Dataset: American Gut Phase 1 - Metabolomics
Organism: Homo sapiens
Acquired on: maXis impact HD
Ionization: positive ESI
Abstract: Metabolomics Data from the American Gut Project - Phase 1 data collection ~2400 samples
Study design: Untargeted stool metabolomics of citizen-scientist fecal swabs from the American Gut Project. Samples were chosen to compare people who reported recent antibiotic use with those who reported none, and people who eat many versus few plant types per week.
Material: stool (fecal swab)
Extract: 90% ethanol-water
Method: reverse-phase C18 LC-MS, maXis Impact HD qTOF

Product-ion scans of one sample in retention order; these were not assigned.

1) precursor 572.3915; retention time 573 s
strong (>30%): 572.393
medium (5-30%): 227.202 229.208 283.259 569.300 570.414
weak (<5%): 137.102 569.401 570.328 570.464

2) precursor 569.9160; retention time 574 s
strong (>30%): 227.196 240.250 310.319 311.310 447.275 566.572 567.467 567.573 568.402
medium (5-30%): 239.239

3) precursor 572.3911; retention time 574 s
strong (>30%): 570.415 572.390
medium (5-30%): 99.078 204.987 227.202 255.216 353.230 470.811 553.419 569.400

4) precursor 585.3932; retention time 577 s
strong (>30%): 582.369 583.396 585.400
medium (5-30%): 339.228 371.260 557.464 582.460 582.874 583.267 583.876

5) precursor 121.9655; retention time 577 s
strong (>30%): 121.966
weak (<5%): 80.936 83.062

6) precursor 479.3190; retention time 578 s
strong (>30%): 479.323
medium (5-30%): 98.984 100.989 192.025 226.874 256.269 267.170 311.138 312.732 359.178

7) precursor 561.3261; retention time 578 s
strong (>30%): 559.380 561.324
medium (5-30%): 97.108 126.067 147.015 310.312 355.342 459.280 559.424 559.520

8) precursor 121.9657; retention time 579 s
strong (>30%): 121.966
weak (<5%): 82.067 96.083

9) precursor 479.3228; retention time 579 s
strong (>30%): 98.985 479.324
medium (5-30%): 100.986 124.935 256.266 267.160 311.139 435.359 477.307 477.377

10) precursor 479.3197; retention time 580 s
strong (>30%): 98.985 479.325
medium (5-30%): 116.992 142.937 162.974 174.942 267.170 311.131 313.993
weak (<5%): 402.352

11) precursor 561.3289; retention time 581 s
strong (>30%): 559.382 561.326
medium (5-30%): 124.087 126.069 282.278 313.206 498.826 514.926 559.521
weak (<5%): 101.070

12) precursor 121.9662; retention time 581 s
strong (>30%): 121.966
weak (<5%): 82.934

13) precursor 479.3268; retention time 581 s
strong (>30%): 98.986 479.321
medium (5-30%): 124.936 167.073 226.207 248.105 267.176 435.356 476.399 477.352

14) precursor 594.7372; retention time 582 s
strong (>30%): 594.736
medium (5-30%): 193.135 234.156 307.315 309.322 311.311 426.258 555.019 591.403 592.367

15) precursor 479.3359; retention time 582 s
strong (>30%): 98.984
medium (5-30%): 81.071 116.995 175.090 175.146 194.127 283.176 311.112 311.141 461.011

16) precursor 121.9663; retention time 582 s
strong (>30%): 121.966
weak (<5%): 83.062

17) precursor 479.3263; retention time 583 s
strong (>30%): 479.321
medium (5-30%): 98.985 124.937 267.171 435.355
weak (<5%): 87.047 226.957 233.034 283.109 451.006

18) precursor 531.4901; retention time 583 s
strong (>30%): 531.488
medium (5-30%): 101.069 490.213 528.981
weak (<5%): 199.207 207.076 229.001 360.081 528.419 529.370

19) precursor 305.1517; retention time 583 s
strong (>30%): 305.156
medium (5-30%): 104.009 168.011 169.032 189.100 213.244 258.005 303.141 303.187
weak (<5%): 208.978

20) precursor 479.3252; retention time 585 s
strong (>30%): 479.323
medium (5-30%): 98.985 227.205
weak (<5%): 124.932 132.965 191.016 255.160 270.307 311.139 471.728

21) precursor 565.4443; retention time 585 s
strong (>30%): 565.447
medium (5-30%): 200.138 282.275 310.320 311.303 377.807 479.333 562.341 563.375 563.470

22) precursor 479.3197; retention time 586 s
strong (>30%): 98.985 479.324
medium (5-30%): 139.082 267.172 311.147 426.071 435.363 436.364 477.276
weak (<5%): 116.998

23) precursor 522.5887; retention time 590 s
strong (>30%): 479.323 480.319 520.587
medium (5-30%): 85.102 87.978 117.084 327.173 330.841 365.057 483.205

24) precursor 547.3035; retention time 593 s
strong (>30%): 479.324
medium (5-30%): 99.080 175.035 190.022 312.144 314.119 480.327 506.982 545.357 545.402

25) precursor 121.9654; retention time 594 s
strong (>30%): 121.967
medium (5-30%): 81.057 83.060
weak (<5%): 103.957

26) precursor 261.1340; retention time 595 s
strong (>30%): 90.977 177.079 180.876 202.051 216.178 220.159 222.981

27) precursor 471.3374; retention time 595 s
strong (>30%): 471.333
medium (5-30%): 137.135 147.017 168.044 325.824 331.179 396.199 455.037 468.413 469.356

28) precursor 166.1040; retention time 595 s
strong (>30%): 124.087
medium (5-30%): 83.067 84.046 125.081 148.087
weak (<5%): 133.038 137.094 139.119 149.090 150.055

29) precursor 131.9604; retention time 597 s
strong (>30%): 121.966
medium (5-30%): 87.101 96.884 131.963

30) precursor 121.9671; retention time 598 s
strong (>30%): 121.966
medium (5-30%): 122.061 122.097
weak (<5%): 122.027

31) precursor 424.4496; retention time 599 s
strong (>30%): 424.454
medium (5-30%): 80.953 158.966 162.998 223.119 259.080 288.157 290.963 292.975 408.978

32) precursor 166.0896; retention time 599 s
strong (>30%): 124.087
medium (5-30%): 125.078 148.086
weak (<5%): 83.074 84.046 107.059

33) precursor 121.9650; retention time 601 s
strong (>30%): 121.966
weak (<5%): 80.095

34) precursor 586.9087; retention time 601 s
strong (>30%): 157.128 175.128 297.336 349.265 393.976 472.951 553.677 559.028 583.351 584.720

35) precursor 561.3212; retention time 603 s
strong (>30%): 559.383 559.519 561.324
medium (5-30%): 125.096 310.308 339.177 480.323 482.970 515.312 559.436

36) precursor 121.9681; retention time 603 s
strong (>30%): 121.966
medium (5-30%): 82.938

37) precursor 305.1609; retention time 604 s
strong (>30%): 87.978 91.056 104.009 169.033 260.935 265.040 303.094 303.144
medium (5-30%): 287.171 303.308

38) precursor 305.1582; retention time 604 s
strong (>30%): 305.157
medium (5-30%): 87.977 91.055 125.026 155.963 171.024 212.233 257.995 303.052 303.126

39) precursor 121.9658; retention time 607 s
strong (>30%): 121.965
weak (<5%): 103.956

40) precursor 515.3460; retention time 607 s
strong (>30%): 84.044 140.069 158.967 247.014 253.876 325.781 358.983 370.943 512.493 513.375

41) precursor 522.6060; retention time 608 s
strong (>30%): 522.599
medium (5-30%): 98.987 148.014 271.275 311.129 311.293 479.327 480.326 519.300 519.365

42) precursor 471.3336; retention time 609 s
strong (>30%): 471.329
medium (5-30%): 104.010 227.199 295.148 304.981 317.117 430.977 438.246 468.417 469.416

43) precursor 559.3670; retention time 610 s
strong (>30%): 87.045 87.981 556.370 556.409 557.514
medium (5-30%): 319.135 494.966 503.513 516.328 516.365

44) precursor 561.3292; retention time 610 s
strong (>30%): 559.386 559.512
medium (5-30%): 126.063 139.110 226.950 310.308 330.850 429.287 431.932 516.323

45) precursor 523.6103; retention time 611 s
strong (>30%): 108.057 151.148 227.194 322.964 397.020 454.980 468.276 479.329 480.336 505.403

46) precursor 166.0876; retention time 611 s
strong (>30%): 124.087
medium (5-30%): 83.063 125.090 126.076
weak (<5%): 82.949 122.084 136.100 150.127

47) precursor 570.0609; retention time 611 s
strong (>30%): 570.059
medium (5-30%): 132.988 214.154 226.966 227.201 283.277 311.307 438.191 485.889 502.111

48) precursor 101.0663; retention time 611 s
strong (>30%): 101.071
medium (5-30%): 100.084

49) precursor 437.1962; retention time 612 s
strong (>30%): 98.985
medium (5-30%): 116.998 437.194
weak (<5%): 255.009 267.173 298.978 309.117 367.215 435.282 435.390

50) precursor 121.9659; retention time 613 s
strong (>30%): 121.967
weak (<5%): 80.943

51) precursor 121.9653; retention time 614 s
strong (>30%): 121.966
medium (5-30%): 95.060

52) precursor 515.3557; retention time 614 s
strong (>30%): 515.353
medium (5-30%): 83.088 89.063 191.016 267.167 283.254 309.124 379.910 387.954 447.068

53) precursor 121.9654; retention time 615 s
strong (>30%): 121.966
weak (<5%): 103.956

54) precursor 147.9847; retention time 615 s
strong (>30%): 123.964
medium (5-30%): 133.959
weak (<5%): 124.965 147.984

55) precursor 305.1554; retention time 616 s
strong (>30%): 212.237 305.158
medium (5-30%): 91.053 156.009 168.035 246.092 275.252 290.118 303.139 303.184

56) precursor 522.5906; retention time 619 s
strong (>30%): 522.597
medium (5-30%): 90.979 218.924 237.080 311.144 318.255 409.110 461.356 479.329 480.331

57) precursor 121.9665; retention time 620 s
strong (>30%): 121.965
weak (<5%): 103.956 106.063 107.057

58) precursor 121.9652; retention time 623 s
strong (>30%): 121.966
weak (<5%): 103.954

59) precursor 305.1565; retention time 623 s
strong (>30%): 305.155
medium (5-30%): 91.054 113.057 190.017 213.244 227.121
weak (<5%): 135.873 151.009 168.036 303.100

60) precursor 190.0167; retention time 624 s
strong (>30%): 104.008
medium (5-30%): 87.977 107.061 122.018 123.015 123.095 144.987 147.050 149.074 162.103

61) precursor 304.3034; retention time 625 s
strong (>30%): 190.018 304.300
medium (5-30%): 85.040 91.055 113.062 135.041 147.015 168.036 175.118 211.113

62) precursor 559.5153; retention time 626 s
strong (>30%): 559.521
medium (5-30%): 216.924 263.990 378.968 458.284 476.758 503.345 515.315 516.318 557.378

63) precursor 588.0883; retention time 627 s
strong (>30%): 99.080 177.049 243.175 272.699 387.262 404.132 524.865 567.233 577.322 586.393

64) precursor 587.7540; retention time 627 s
strong (>30%): 124.088 138.070 175.036 192.922 222.951 242.295 372.243 539.994 568.838 585.396

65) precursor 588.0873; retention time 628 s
strong (>30%): 115.116 173.152 185.131 368.261 384.191 494.351 524.320 585.322 585.383 586.544

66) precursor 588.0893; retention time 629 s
strong (>30%): 101.100 214.153 240.170 272.183 289.234 372.240 558.020 564.572 584.871 585.393

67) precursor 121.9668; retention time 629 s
strong (>30%): 121.966
weak (<5%): 103.958

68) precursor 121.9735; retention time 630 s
strong (>30%): 98.950 103.956 107.066

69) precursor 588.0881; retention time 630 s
strong (>30%): 115.116 234.185 243.182 272.157 276.942 285.864 352.895 506.867 583.308 585.602
